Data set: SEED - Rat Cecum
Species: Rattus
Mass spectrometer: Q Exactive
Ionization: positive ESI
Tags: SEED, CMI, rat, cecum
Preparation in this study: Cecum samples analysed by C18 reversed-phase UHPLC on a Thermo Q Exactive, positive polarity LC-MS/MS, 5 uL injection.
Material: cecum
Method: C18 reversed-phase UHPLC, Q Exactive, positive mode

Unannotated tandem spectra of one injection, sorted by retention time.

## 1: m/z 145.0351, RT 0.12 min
122.019	100
84.960	24
121.966	15
97.008	10
62.929	3
102.970	3
104.008	3
126.955	3

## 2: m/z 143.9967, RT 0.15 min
84.960	100
120.024	36
122.019	35
102.970	13
97.008	11
121.966	8
78.997	4
84.938	2

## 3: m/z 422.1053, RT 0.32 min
422.104	100
365.106	12
80.948	9
332.283	6
369.160	6
90.937	5
342.298	5
70.066	5
315.821	5
64.078	5

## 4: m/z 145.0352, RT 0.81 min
122.019	100
84.960	30
121.966	11
97.007	9
104.009	2
103.955	2

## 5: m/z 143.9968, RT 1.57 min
84.960	100
122.019	47
120.023	37
102.970	19
97.008	15
121.966	4
120.981	4
102.013	3
78.997	2
117.070	2

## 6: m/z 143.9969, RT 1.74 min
84.960	100
122.019	53
120.024	43
102.970	16
97.008	13
121.966	8
102.013	6
120.981	6
78.997	2

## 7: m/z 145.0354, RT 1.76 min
122.019	100
84.960	22
121.966	10
97.008	6
104.009	5
102.970	5
62.929	2

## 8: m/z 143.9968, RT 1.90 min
84.960	100
122.019	55
120.024	45
102.970	19
97.007	16
121.966	8
120.981	6
78.997	3

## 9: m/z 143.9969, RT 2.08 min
84.960	100
120.024	56
122.019	53
102.970	16
97.008	16
121.966	7
78.997	3
120.981	2
102.013	2

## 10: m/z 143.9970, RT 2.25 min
84.960	100
122.019	74
120.024	59
97.008	19
121.966	16
102.970	13
102.013	7
78.997	4
120.980	3
98.060	2

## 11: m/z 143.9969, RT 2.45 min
84.960	100
122.019	64
120.024	54
97.008	22
102.970	18
121.966	17
102.013	8
78.997	6
60.987	4
60.958	2
120.981	2
86.097	2
56.965	2
62.930	2

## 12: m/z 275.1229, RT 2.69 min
275.123	100
258.207	26
138.944	7

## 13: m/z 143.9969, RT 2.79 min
84.960	100
120.024	98
122.019	82
121.966	27
97.008	23
102.970	19
102.013	8
78.997	8
120.981	7
62.929	4
60.987	3
56.965	3
120.965	2
103.956	2

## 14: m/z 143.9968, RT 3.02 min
84.960	100
122.019	89
120.024	72
121.966	32
97.008	26
102.970	20
102.014	8
62.930	7
78.997	7
120.981	3
104.009	3
103.956	2
121.028	2
60.987	2

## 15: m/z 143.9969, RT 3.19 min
122.019	100
84.960	87
120.024	76
121.966	35
97.008	33
102.970	15
78.997	12
62.929	10
102.013	8
120.981	3
103.956	3
117.070	3
60.987	3
120.965	2
121.027	2
103.054	2
79.018	2

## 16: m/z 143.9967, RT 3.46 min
122.019	100
84.960	88
120.023	69
121.966	40
97.008	25
102.970	13
102.013	9
60.958	7
78.997	4
103.956	4
62.930	4
79.018	3
120.981	3
103.054	2
56.965	2
117.070	2

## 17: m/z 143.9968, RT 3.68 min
84.960	100
122.019	95
120.023	64
121.966	46
97.008	19
102.970	13
62.929	9
103.955	8
78.997	5
79.018	4
103.054	4
102.013	3
60.958	3
104.009	3
56.965	3
121.027	2
126.842	2

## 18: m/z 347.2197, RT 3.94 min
347.219	100
246.880	8
282.218	7
64.978	7
156.839	6
203.176	6

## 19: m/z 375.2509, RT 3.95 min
375.252	100
81.070	7
323.800	7
257.236	7
163.835	7
288.966	6
178.939	6
86.038	6
71.940	6
60.895	5

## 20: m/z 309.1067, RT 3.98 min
309.107	100
159.039	21
290.210	2
78.958	1
99.984	1

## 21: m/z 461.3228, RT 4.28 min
461.326	100
389.250	12
341.273	6
272.042	6

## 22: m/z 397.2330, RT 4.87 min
397.231	100
62.982	37
143.973	5
70.938	4

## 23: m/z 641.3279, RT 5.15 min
224.066	100
337.149	61
212.066	32
315.167	22
349.150	12
225.069	7
338.152	6
641.329	2

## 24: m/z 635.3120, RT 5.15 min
349.143	100
367.152	30
224.059	23
331.137	19
510.227	14
385.144	12
350.148	7
242.070	5
456.219	4
343.136	4
180.102	4
101.028	3
306.014	3
239.134	3
140.025	3
137.130	3

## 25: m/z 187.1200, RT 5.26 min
187.123	100
88.022	13
131.086	3
122.964	2
60.050	2

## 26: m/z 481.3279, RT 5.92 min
104.107	100
184.073	74
481.331	62
86.097	10
244.975	8

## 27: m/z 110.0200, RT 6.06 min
87.004	100
77.999	10
96.009	9
72.937	4
67.055	3
88.004	3
90.948	2
69.045	2
86.006	2

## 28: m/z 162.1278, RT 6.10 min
162.127	100
111.968	8
93.070	7
101.885	5
119.085	5
101.141	5
139.982	5
103.918	5

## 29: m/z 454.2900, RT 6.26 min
155.010	100
98.984	51
313.273	12
173.020	7
333.203	5
272.147	5
306.956	5
248.834	5
268.002	5
57.034	4

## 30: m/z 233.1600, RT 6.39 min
174.128	100
148.112	79
162.128	25
176.144	12
